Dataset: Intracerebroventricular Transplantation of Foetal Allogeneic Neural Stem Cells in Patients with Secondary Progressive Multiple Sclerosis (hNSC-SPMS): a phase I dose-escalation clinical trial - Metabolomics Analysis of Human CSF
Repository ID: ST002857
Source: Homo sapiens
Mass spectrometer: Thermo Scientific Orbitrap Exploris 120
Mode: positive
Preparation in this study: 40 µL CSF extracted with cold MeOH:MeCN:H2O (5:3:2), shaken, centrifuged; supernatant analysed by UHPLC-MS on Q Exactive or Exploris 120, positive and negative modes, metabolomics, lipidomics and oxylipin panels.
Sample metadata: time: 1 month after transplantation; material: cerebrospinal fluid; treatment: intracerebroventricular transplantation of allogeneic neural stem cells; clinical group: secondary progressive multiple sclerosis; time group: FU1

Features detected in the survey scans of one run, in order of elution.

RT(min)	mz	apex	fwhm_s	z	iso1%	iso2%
4.83	116.9621	4.8e4	5	-	-	-
4.84	98.0161	1.0e5	4	-	-	-
4.85	71.0290	6.0e4	8	-	-	-
4.85	149.9560	5.1e4	4	-	-	-
4.85	119.0294	9.8e4	1	-	-	-
4.85	375.0951	4.9e4	3	-	-	-
4.86	156.0655	4.8e4	4	-	-	-
4.87	239.9954	4.7e4	5	-	-	-
4.88	90.5071	3.1e5	6	-	-	-
4.88	87.5057	8.1e4	4	-	-	-
4.89	98.0160	7.2e4	1	-	-	-
4.89	101.0110	4.8e4	3	-	-	-
4.90	100.5129	4.9e4	5	-	-	-
4.91	73.0465	5.0e4	7	-	-	-
4.92	139.1118	4.9e4	14	-	-	-
4.93	98.0158	7.9e4	3	-	-	-
4.94	98.0162	1.1e5	3	-	-	-
4.94	101.0117	5.6e4	3	-	-	-
4.95	143.9590	7.5e4	16	-	-	-
4.97	101.0117	5.4e4	2	-	-	-
4.99	90.5071	3.6e5	4	-	-	-
